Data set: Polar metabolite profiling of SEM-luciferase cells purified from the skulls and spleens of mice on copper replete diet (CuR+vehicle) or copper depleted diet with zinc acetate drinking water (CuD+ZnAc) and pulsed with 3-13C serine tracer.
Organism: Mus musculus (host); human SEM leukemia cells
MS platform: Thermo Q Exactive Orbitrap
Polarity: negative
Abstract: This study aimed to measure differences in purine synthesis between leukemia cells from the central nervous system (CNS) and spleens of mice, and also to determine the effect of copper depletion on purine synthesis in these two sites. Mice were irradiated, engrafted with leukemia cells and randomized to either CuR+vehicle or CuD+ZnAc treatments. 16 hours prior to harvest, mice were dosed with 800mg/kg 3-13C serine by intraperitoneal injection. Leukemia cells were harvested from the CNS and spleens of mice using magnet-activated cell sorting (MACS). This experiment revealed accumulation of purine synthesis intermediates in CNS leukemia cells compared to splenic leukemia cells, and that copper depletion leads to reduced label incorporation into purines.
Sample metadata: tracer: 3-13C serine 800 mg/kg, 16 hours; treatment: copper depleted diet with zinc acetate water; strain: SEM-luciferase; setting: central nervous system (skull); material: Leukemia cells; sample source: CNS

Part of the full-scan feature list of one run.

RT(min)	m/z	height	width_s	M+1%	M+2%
2.85	153.993	8.5e6	9	-	-
2.85	106.041	4.5e6	6	-	-
2.87	228.951	7.3e7	21	5	10
2.87	365.976	4.2e7	17	12	9
2.87	292.965	3.9e7	19	15	15
2.87	123.009	3.0e7	18	-	-
2.87	289.954	1.3e7	23	14	16
2.87	139.989	8.0e6	5	-	-
2.87	167.989	6.5e6	22	-	-
2.89	426.938	5.3e8	17	15	11
2.89	338.958	2.5e7	18	14	16
2.89	381.971	1.4e7	14	17	11
2.89	378.989	1.3e7	16	-	-
2.89	141.955	4.2e6	19	-	-
2.91	184.961	1.8e8	22	-	-
2.91	142.963	4.2e7	21	5	12
2.91	319.970	1.9e7	18	20	13
2.91	186.957	1.6e7	23	-	-
2.91	82.996	1.6e7	11	-	-
2.91	229.959	1.4e7	56	9	14
2.91	156.959	1.1e7	22	-	-
2.91	135.986	9.4e6	33	-	-
2.91	291.957	9.1e6	19	-	-
2.91	155.976	8.6e6	48	-	-
2.91	155.967	7.5e6	18	-	-
2.91	200.956	6.5e6	19	-	-
2.91	123.986	5.5e6	29	-	-
2.91	113.960	5.2e6	19	-	-
2.91	108.975	4.5e6	26	-	-
2.93	168.984	3.6e7	83	6	8
2.93	124.994	2.0e7	15	5	-
2.93	111.994	1.2e7	54	-	-
2.93	164.018	6.5e6	36	-	-
2.93	151.964	5.1e6	21	-	-
2.93	212.965	4.3e6	16	-	-
2.94	410.961	4.3e7	16	18	10
2.94	416.948	8.8e6	13	16	-
2.94	150.986	5.6e6	17	-	-
2.94	92.014	4.4e6	22	-	-
2.96	112.987	1.0e7	23	-	-
2.96	153.992	9.9e6	72	-	-
2.98	122.991	7.5e7	13	-	-
2.98	153.993	9.6e6	42	-	-
3.00	124.987	4.2e6	46	-	-
3.00	138.968	4.2e6	19	-	-
3.04	822.914	1.2e7	31	36	36
3.06	152.989	1.9e8	110	-	-
3.06	262.984	4.2e6	17	-	-
3.08	140.982	2.2e7	11	-	-
3.08	812.924	9.4e6	57	-	-
3.12	110.991	1.9e8	32	-	-
3.12	151.981	9.4e6	36	-	-
3.14	185.969	7.7e6	106	-	-
3.15	124.994	1.7e7	47	-	-
3.15	520.964	5.3e6	13	-	-
3.17	275.973	9.6e6	96	-	-
3.17	123.994	5.7e6	61	-	-
3.19	261.974	9.0e6	45	-	-
3.19	259.970	5.5e6	99	-	-
3.19	258.008	4.5e6	9	-	-
3.21	275.980	8.6e7	102	-	-
3.21	154.985	9.9e6	80	-	-
3.21	235.978	4.9e6	62	-	-
3.21	126.986	4.1e6	38	-	-
3.23	258.095	6.6e6	19	-	-
3.23	258.004	5.6e6	39	-	-
3.23	395.001	5.4e6	8	-	-
3.25	303.975	7.3e7	102	-	-
3.25	351.980	4.8e7	100	-	-
3.25	257.971	3.0e7	98	-	-
3.25	216.979	2.1e7	95	10	-
3.25	139.986	5.2e6	75	-	-
3.27	196.979	6.8e7	100	15	-
3.27	204.979	1.2e7	101	-	-
3.27	129.020	9.7e6	14	-	-
3.29	227.005	2.5e7	99	-	-
3.29	245.982	2.4e7	103	-	-
3.29	232.993	6.2e6	25	-	-
3.31	257.982	4.0e9	103	14	9
3.31	197.987	2.2e8	107	-	-
3.31	305.971	8.3e6	61	-	-
3.31	234.970	6.6e6	77	-	-
3.31	138.992	4.3e6	16	-	-
3.33	200.018	3.4e7	101	-	-
3.37	112.987	9.5e6	57	-	-
3.37	394.754	4.4e6	24	-	-
3.38	215.995	9.2e6	106	-	-
3.40	169.992	2.3e8	56	-	-
3.40	230.982	1.5e7	100	-	-
3.42	199.983	1.2e7	100	-	-
3.42	398.967	6.0e6	88	-	-
3.42	212.018	4.5e6	60	-	-
3.44	201.021	5.3e6	28	-	-
3.46	353.975	6.0e6	61	-	-
3.48	199.010	2.4e7	101	-	-
3.48	233.977	4.9e6	96	-	-
3.50	205.987	4.3e7	103	14	-
3.50	234.985	6.1e6	99	-	-
3.50	174.984	4.3e6	31	-	-
3.52	106.996	1.4e7	100	-	-
3.52	188.984	4.8e6	41	-	-
3.54	257.968	3.3e7	101	-	-
3.54	174.002	5.5e6	45	-	-
3.56	233.982	4.0e7	100	-	-
3.58	260.981	4.6e7	103	-	-
3.58	277.976	9.7e6	65	-	-
3.59	134.007	5.6e6	17	-	-
3.61	231.990	4.1e7	102	-	-
3.61	258.000	1.1e7	99	-	-
3.61	258.093	6.3e6	45	-	-
3.61	214.987	5.7e6	91	-	-
3.63	138.986	5.5e8	103	7	-
3.63	229.987	2.3e8	103	-	-
3.63	213.992	1.8e7	99	16	-
3.63	277.996	8.0e6	58	-	-
3.63	162.002	7.1e6	76	-	-
3.65	259.985	4.3e8	103	10	-
3.65	257.964	1.3e7	101	-	-
3.65	301.012	1.1e7	99	-	-
3.65	201.002	1.0e7	99	-	-
3.69	154.996	4.6e6	64	-	-
3.71	151.981	9.8e6	69	-	-
3.71	257.868	6.9e6	15	-	-
3.71	394.751	4.7e6	13	-	-
3.73	231.983	2.2e7	102	19	-
3.75	110.991	1.4e8	5	-	-
3.75	236.969	4.8e6	25	-	-
3.77	228.979	6.8e6	70	-	-
3.79	203.995	1.2e7	100	-	-
3.79	164.072	8.3e6	23	-	-
3.80	135.986	8.0e6	57	-	-
3.80	352.981	6.9e6	78	-	-
3.80	394.924	4.3e6	11	-	-
3.86	87.885	2.7e7	37	-	-
3.86	177.979	5.5e6	61	-	-
3.88	124.994	1.2e7	50	-	-
3.88	274.980	1.2e7	92	-	-
3.88	212.984	9.0e6	100	-	-
3.90	244.974	1.4e7	98	-	-
3.90	207.983	5.3e6	28	-	-
3.90	226.010	4.6e6	25	-	-
3.92	394.993	2.0e7	87	-	-
3.92	201.992	9.8e6	99	-	-
3.92	171.015	7.0e6	98	-	-
3.92	395.177	4.9e6	23	-	-
3.94	110.991	1.3e8	16	-	-
3.94	155.000	3.8e7	99	-	-
3.94	790.972	4.8e6	8	-	-
3.96	87.885	2.9e7	11	-	-
3.96	87.883	1.9e7	10	-	-
3.96	123.986	4.2e6	20	-	-
3.98	262.989	4.6e6	39	-	-
4.00	308.982	7.0e7	98	-	-
4.00	198.990	1.7e7	104	11	-
4.02	350.976	3.1e8	102	-	-
4.02	273.977	8.1e7	101	-	-
4.02	230.990	3.0e7	103	-	-
4.02	140.982	2.8e7	59	-	-
4.02	170.995	1.7e7	104	-	-
4.02	261.975	9.2e6	18	-	-
4.02	228.997	7.9e6	64	-	-
4.02	225.997	5.0e6	98	-	-
4.03	352.972	2.8e7	102	-	-
4.03	242.982	2.5e7	101	-	-
4.03	258.004	5.4e6	14	-	-
4.03	174.984	4.5e6	47	-	-
4.05	308.991	9.6e6	92	-	-
4.09	276.988	4.7e7	79	-	-
4.09	394.924	5.2e6	31	-	-
4.11	398.957	6.7e6	70	-	-
4.11	258.091	5.6e6	9	-	-
4.11	208.974	5.4e6	15	-	-
4.13	155.993	2.6e7	99	-	-
4.13	197.977	7.5e6	34	-	-
4.13	306.971	5.6e6	14	-	-
4.15	262.984	4.3e6	9	-	-
4.19	793.942	6.4e7	67	-	-
4.19	123.999	1.2e7	96	-	-
4.21	260.993	3.4e7	91	-	-
4.21	175.010	8.7e6	70	-	-
4.21	98.743	6.1e6	91	-	-
4.23	256.974	4.5e6	34	-	-
4.24	306.986	7.8e8	98	12	-
4.24	153.997	5.4e8	100	-	-
4.24	217.987	2.3e7	106	-	-
4.24	189.992	7.0e6	96	-	-
4.24	154.997	5.2e6	24	-	-
4.26	138.020	3.5e7	103	-	-
4.26	394.988	1.5e7	61	-	-
4.26	791.002	7.4e6	29	-	-
4.26	278.984	4.7e6	34	-	-
4.28	169.992	2.2e8	31	-	-
4.28	232.974	5.1e7	103	-	-
4.28	171.988	1.3e7	96	-	-
4.28	309.985	9.5e6	99	-	-
4.28	791.017	7.6e6	50	-	-
4.28	260.969	7.1e6	25	-	-
4.28	257.871	6.4e6	29	-	-
4.28	394.757	4.6e6	31	-	-
4.30	394.966	3.4e9	93	16	8
